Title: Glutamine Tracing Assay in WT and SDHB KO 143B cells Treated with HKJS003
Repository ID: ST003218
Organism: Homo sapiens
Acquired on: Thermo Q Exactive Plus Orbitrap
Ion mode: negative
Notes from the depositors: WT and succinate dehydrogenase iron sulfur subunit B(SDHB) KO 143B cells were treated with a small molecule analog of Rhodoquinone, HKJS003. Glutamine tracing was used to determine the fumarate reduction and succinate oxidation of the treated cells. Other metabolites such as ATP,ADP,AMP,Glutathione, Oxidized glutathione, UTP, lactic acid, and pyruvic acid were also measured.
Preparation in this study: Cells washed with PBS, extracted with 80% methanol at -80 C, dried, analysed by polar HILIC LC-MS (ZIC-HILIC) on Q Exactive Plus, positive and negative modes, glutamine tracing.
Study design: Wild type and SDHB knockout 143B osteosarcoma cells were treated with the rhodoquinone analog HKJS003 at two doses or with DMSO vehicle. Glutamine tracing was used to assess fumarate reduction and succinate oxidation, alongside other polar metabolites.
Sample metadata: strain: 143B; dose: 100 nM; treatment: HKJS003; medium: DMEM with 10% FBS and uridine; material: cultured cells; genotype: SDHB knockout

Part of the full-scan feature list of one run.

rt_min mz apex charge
2.23 289.088 1.1e5 -
2.23 500.279 1.0e5 -
2.23 780.574 9.5e4 -
2.23 498.290 9.0e4 1
2.23 659.503 8.6e4 -
2.23 496.342 6.5e4 -
2.23 270.026 1.6e5 -
2.23 437.268 1.5e5 1
2.23 566.346 1.1e5 1
2.23 628.326 6.6e4 -
2.23 423.289 5.4e4 -
2.25 396.087 4.9e5 1
2.25 171.059 3.6e5 -
2.25 193.048 3.0e5 -
2.25 158.060 2.2e5 -
2.25 568.363 2.0e5 1
2.25 604.326 9.0e4 1
2.25 83.273 7.4e4 -
2.25 199.133 7.0e4 -
2.25 435.252 3.3e5 1
2.25 433.017 1.0e5 1
2.25 580.326 7.5e4 -
2.27 114.037 2.4e5 -
2.27 540.331 1.8e5 1
2.27 355.073 1.5e5 1
2.27 417.074 1.3e5 -
2.27 210.078 9.4e4 -
2.27 744.555 8.5e4 1
2.27 452.279 8.2e4 1
2.27 78.958 7.7e4 -
2.27 153.091 5.6e4 -
2.28 570.378 1.8e5 1
2.28 494.326 1.4e5 1
2.30 277.018 3.5e5 1
2.30 409.236 3.3e5 1
2.30 289.088 2.3e5 1
2.30 834.623 8.2e4 -
2.30 750.546 6.3e4 -
2.30 311.187 6.0e4 -
2.30 407.220 5.8e4 -
2.30 560.339 5.6e4 -
2.30 570.343 5.5e4 -
2.30 113.060 5.4e4 -
2.32 554.310 1.4e5 1
2.32 395.257 1.4e5 1
2.32 418.069 6.6e4 1
2.33 542.347 4.6e5 1
2.33 369.312 7.2e4 -
2.33 421.273 6.5e4 -
2.34 187.006 4.8e5 -
2.34 351.033 1.4e5 1
2.35 298.275 6.7e4 1
2.37 188.035 1.6e5 -
2.37 766.527 7.2e4 -
2.37 325.167 5.4e4 -
2.37 242.176 3.0e5 1
2.37 528.294 1.0e5 1
2.39 448.307 9.8e4 1
2.42 341.281 1.3e5 1
2.42 188.038 7.8e4 -
2.42 514.285 9.4e4 1
2.44 207.012 4.1e5 -
2.44 145.086 5.7e4 -
2.45 508.122 5.4e4 -
2.47 255.114 4.2e5 1
2.47 873.671 5.7e4 -
2.49 182.045 2.7e5 -
2.49 119.024 9.6e4 -
2.49 127.075 7.4e4 -
2.49 215.092 5.9e4 -
2.49 135.030 5.5e4 -
2.51 171.067 3.8e5 -
2.51 92.024 3.5e5 -
2.51 121.051 3.3e5 -
2.51 136.050 3.0e5 -
2.51 93.008 1.7e5 -
2.51 144.056 1.7e5 -
2.51 189.077 1.7e5 -
2.51 177.077 1.6e5 -
2.51 289.119 1.5e5 -
2.51 213.089 1.3e5 -
2.51 150.030 1.1e5 -
2.51 85.065 1.1e5 -
2.51 116.024 1.1e5 -
2.51 184.062 1.1e5 -
2.51 262.579 1.1e5 -
2.51 216.089 1.1e5 -
2.51 117.019 9.3e4 -
2.51 190.073 9.0e4 -
2.51 128.071 9.0e4 -
2.51 152.045 8.7e4 -
2.51 200.094 8.7e4 -
2.51 212.094 8.3e4 -
2.51 158.046 8.0e4 -
2.51 191.057 7.8e4 -
2.51 203.093 7.8e4 -
2.51 174.078 7.8e4 -
2.51 166.061 7.7e4 -
2.51 149.060 7.4e4 -
2.51 120.019 7.4e4 -
